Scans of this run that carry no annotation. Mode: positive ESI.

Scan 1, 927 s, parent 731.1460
tall (> 33 %): 731.153
short (≤ 8 %): 173.018 / 173.117 / 244.167 / 267.115 / 301.088 / 349.986 / 364.087 / 409.277 / 423.291 / 424.024 / 428.273 / 453.353 / 498.311 / 617.731 / 643.613 / 647.189 / 650.974 / 693.427 / 708.105

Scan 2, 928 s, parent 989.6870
tall (> 33 %): 989.677
short (≤ 8 %): 432.846 / 608.862 / 668.460 / 674.190 / 695.515 / 703.679 / 705.027 / 811.955 / 826.878 / 908.966 / 962.300 / 971.814

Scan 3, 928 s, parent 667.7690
tall (> 33 %): 253.033 / 283.252 / 383.220 / 417.250 / 430.159 / 432.977 / 435.230 / 492.657 / 499.193 / 562.436 / 621.411 / 648.428 / 650.636 / 655.852 / 661.764 / 665.801

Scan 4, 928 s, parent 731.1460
tall (> 33 %): 731.156
medium (8–33 %): 283.274 / 389.265 / 688.434
short (≤ 8 %): 133.088 / 172.980 / 175.129 / 269.288 / 428.431 / 435.784 / 442.276 / 509.860 / 515.350 / 607.380 / 649.953 / 664.318 / 664.459 / 668.876 / 675.607 / 685.974 / 696.569 / 710.690 / 714.700

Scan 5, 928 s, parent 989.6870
tall (> 33 %): 989.691
short (≤ 8 %): 57.032 / 176.032 / 198.139 / 641.666 / 698.044 / 715.052 / 750.501 / 770.286 / 827.491 / 877.582 / 903.237 / 918.559 / 933.621 / 961.181 / 971.682

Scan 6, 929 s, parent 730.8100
tall (> 33 %): 193.117 / 205.041 / 217.036 / 295.699 / 374.037 / 441.977 / 452.325 / 526.136 / 530.040 / 690.453

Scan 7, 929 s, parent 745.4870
tall (> 33 %): 745.498
medium (8–33 %): 448.321 / 586.325 / 642.486
short (≤ 8 %): 133.088 / 175.130 / 231.157 / 243.153 / 415.262 / 435.283 / 443.276 / 563.385 / 585.306 / 668.133 / 671.539 / 708.600 / 709.539 / 719.135 / 732.977

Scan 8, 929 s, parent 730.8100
tall (> 33 %): 730.820
medium (8–33 %): 99.085 / 477.767
short (≤ 8 %): 159.133 / 190.925 / 191.177 / 198.110 / 633.438

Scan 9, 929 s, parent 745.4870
tall (> 33 %): 745.484
medium (8–33 %): 130.032 / 204.939 / 210.074 / 273.175 / 331.231 / 427.293 / 446.290 / 479.270 / 489.319 / 519.130 / 525.778 / 621.442 / 683.646 / 699.976

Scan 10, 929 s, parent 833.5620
tall (> 33 %): 833.559
medium (8–33 %): 643.792 / 788.701
short (≤ 8 %): 83.086 / 178.123 / 283.040 / 309.197 / 356.084 / 455.323 / 545.377 / 548.994 / 601.336 / 651.898 / 652.036 / 809.893

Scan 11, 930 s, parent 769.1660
tall (> 33 %): 175.144 / 233.169 / 323.198 / 359.176 / 392.110 / 407.106 / 426.778 / 474.321 / 478.324 / 568.521 / 610.528 / 611.711 / 648.115 / 705.316 / 727.721 / 741.465 / 769.157

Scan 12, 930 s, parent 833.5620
tall (> 33 %): 833.560
medium (8–33 %): 172.171 / 592.360 / 823.512
short (≤ 8 %): 282.056 / 300.193 / 517.003 / 529.486 / 576.496 / 651.389 / 685.463 / 706.971 / 719.463 / 748.577 / 751.090 / 761.578 / 770.623 / 814.216

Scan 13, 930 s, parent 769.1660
tall (> 33 %): 769.158
medium (8–33 %): 273.178 / 380.236 / 495.507 / 512.701 / 637.410 / 687.456 / 699.979 / 742.186

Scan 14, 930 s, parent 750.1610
tall (> 33 %): 750.168
short (≤ 8 %): 197.119 / 258.323 / 280.215 / 312.759 / 369.360 / 508.290 / 516.361 / 533.334 / 537.402 / 593.752 / 607.396 / 607.694 / 615.064 / 663.448 / 664.435 / 665.423 / 668.123 / 681.442 / 724.895 / 739.471 / 742.472

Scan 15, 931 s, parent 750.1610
tall (> 33 %): 750.170
short (≤ 8 %): 87.056 / 88.108 / 101.075 / 255.713 / 341.269 / 386.160 / 447.278 / 466.941 / 467.799 / 489.955 / 536.421 / 551.341 / 585.004 / 617.958 / 639.403 / 650.502 / 655.408 / 663.461 / 664.430 / 669.463 / 736.558 / 748.379

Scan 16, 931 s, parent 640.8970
tall (> 33 %): 101.059 / 117.095 / 217.143 / 275.159 / 283.262 / 328.284 / 380.746 / 430.886 / 497.069 / 550.384 / 604.381 / 623.337 / 636.426

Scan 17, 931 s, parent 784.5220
tall (> 33 %): 784.513
short (≤ 8 %): 166.094 / 201.082 / 385.312 / 513.269 / 610.426 / 639.964 / 682.707 / 740.148 / 741.626 / 756.483

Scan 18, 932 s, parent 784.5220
tall (> 33 %): 784.525
medium (8–33 %): 124.089 / 309.235 / 349.255 / 654.751 / 663.447
short (≤ 8 %): 124.082 / 151.076 / 207.104 / 247.161 / 289.210 / 421.325 / 612.207 / 665.442 / 766.021

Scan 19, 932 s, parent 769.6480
tall (> 33 %): 482.168 / 553.603 / 685.436 / 725.478 / 742.535 / 750.189
medium (8–33 %): 307.005 / 429.712 / 478.219 / 573.208 / 590.590 / 598.569 / 686.421 / 709.574 / 712.562 / 746.235

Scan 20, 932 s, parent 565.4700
tall (> 33 %): 565.477
short (≤ 8 %): 245.094 / 358.956 / 442.812 / 524.457 / 554.858 / 555.860 / 555.945

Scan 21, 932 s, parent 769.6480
tall (> 33 %): 685.437
medium (8–33 %): 189.053 / 258.175 / 308.119 / 372.236 / 439.287 / 519.321 / 565.123 / 601.440 / 607.399 / 656.106 / 669.425 / 685.464 / 686.434 / 686.470 / 702.538 / 725.864

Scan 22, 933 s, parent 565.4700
tall (> 33 %): 565.475
short (≤ 8 %): 97.070 / 98.982 / 107.960 / 153.124 / 173.084 / 175.954 / 226.958 / 310.185 / 314.314 / 356.380 / 358.163 / 399.468 / 482.789 / 490.249 / 505.326

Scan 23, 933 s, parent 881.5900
tall (> 33 %): 881.594
medium (8–33 %): 312.774 / 686.433
short (≤ 8 %): 293.206 / 341.283 / 385.362 / 457.277 / 489.331 / 785.524 / 814.044 / 865.912

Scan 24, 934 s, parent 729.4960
tall (> 33 %): 688.432 / 688.454 / 688.472
medium (8–33 %): 648.923 / 687.438 / 729.489
short (≤ 8 %): 194.124 / 345.091 / 369.243 / 400.935 / 407.273 / 427.259 / 437.777 / 438.786 / 482.296 / 511.334 / 524.452 / 530.930 / 542.833 / 603.417 / 629.740 / 670.987 / 687.475 / 688.977 / 689.408 / 689.439 / 704.862 / 710.489 / 725.408

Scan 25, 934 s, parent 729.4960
tall (> 33 %): 688.443
medium (8–33 %): 687.449
short (≤ 8 %): 117.095 / 301.205 / 331.200 / 388.752 / 417.262 / 442.133 / 467.808 / 468.876 / 497.806 / 554.876 / 605.457 / 615.991 / 646.945 / 659.089 / 671.551 / 687.416

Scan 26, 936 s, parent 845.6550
tall (> 33 %): 845.667
medium (8–33 %): 782.640 / 824.582
short (≤ 8 %): 185.076 / 185.108 / 245.211 / 309.812 / 427.943 / 449.250 / 451.790 / 461.288 / 518.316 / 587.306 / 654.424 / 657.500 / 667.798 / 706.938 / 804.958

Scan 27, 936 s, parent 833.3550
tall (> 33 %): 117.092 / 171.106 / 171.150 / 242.920 / 265.187 / 333.213 / 356.085 / 384.212 / 397.020 / 609.765 / 616.456 / 665.479 / 685.450 / 703.706 / 771.531 / 794.188 / 817.406 / 819.062

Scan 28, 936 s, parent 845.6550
tall (> 33 %): 524.029 / 584.878 / 634.914 / 809.678
medium (8–33 %): 265.144 / 273.187 / 433.275 / 447.297 / 573.846 / 598.403 / 612.176 / 613.901 / 685.436 / 687.469 / 753.492 / 803.862 / 804.956

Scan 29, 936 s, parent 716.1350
tall (> 33 %): 716.142
medium (8–33 %): 115.071 / 133.979 / 177.115 / 186.126 / 215.175 / 239.863 / 249.887 / 397.161 / 431.325 / 613.527

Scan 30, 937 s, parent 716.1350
tall (> 33 %): 716.138
medium (8–33 %): 150.063 / 297.859 / 367.087 / 389.037 / 437.014 / 449.301 / 489.364 / 561.374 / 587.778 / 632.326 / 687.462 / 688.470

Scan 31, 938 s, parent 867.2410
tall (> 33 %): 753.162 / 867.251
medium (8–33 %): 173.121 / 275.210 / 327.255 / 463.214 / 513.117 / 545.159 / 700.362 / 764.974 / 775.505 / 786.902 / 793.540 / 800.009

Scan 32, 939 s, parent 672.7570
tall (> 33 %): 175.139 / 206.148 / 464.137 / 672.762
medium (8–33 %): 311.013 / 352.026 / 388.228 / 389.250 / 436.117 / 449.665 / 455.265 / 459.238 / 460.272 / 503.141 / 581.107 / 584.586 / 600.675 / 627.233

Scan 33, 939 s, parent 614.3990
tall (> 33 %): 175.092 / 251.187 / 315.008 / 319.054 / 327.076 / 357.077 / 386.994 / 417.226 / 531.390 / 532.959 / 569.450 / 596.552

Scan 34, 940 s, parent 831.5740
tall (> 33 %): 297.004 / 322.204 / 355.065 / 355.083 / 422.226 / 429.090 / 446.767 / 518.083 / 527.143 / 563.334 / 613.463 / 648.416 / 662.965 / 725.278 / 747.578 / 753.254 / 754.503 / 769.409

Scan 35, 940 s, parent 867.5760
tall (> 33 %): 867.573
medium (8–33 %): 97.064 / 667.784 / 747.982
short (≤ 8 %): 288.020 / 552.492 / 588.549 / 685.676 / 754.890 / 786.966 / 823.619 / 823.671

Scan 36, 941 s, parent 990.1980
tall (> 33 %): 593.955 / 789.618 / 880.890 / 907.522 / 951.000

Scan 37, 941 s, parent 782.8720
tall (> 33 %): 157.107 / 224.142 / 261.835 / 518.358 / 700.697
medium (8–33 %): 142.941 / 317.019 / 373.978 / 562.334 / 620.402 / 621.411 / 687.622 / 743.536

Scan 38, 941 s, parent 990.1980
tall (> 33 %): 990.184
short (≤ 8 %): 617.061 / 636.331 / 716.449 / 783.698

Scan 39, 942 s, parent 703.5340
tall (> 33 %): 703.538
medium (8–33 %): 331.227 / 342.111 / 672.170
short (≤ 8 %): 219.100 / 273.164 / 364.166 / 416.286 / 419.261 / 430.105 / 461.356 / 503.362 / 607.411 / 622.442 / 647.444 / 663.445

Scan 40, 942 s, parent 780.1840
tall (> 33 %): 117.100 / 780.179
medium (8–33 %): 107.962 / 237.233 / 247.093 / 330.216 / 355.068 / 370.249 / 450.994 / 531.167 / 545.388 / 583.570 / 621.407 / 647.433 / 671.427 / 690.458 / 695.460 / 698.457 / 713.460 / 734.616 / 735.481 / 754.121

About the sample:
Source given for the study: cover crops
Preparation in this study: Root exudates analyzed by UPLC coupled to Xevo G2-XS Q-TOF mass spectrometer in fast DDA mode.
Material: root exudate
Study: CoverCrop RootExudates LCMS/MS DDA
Accession: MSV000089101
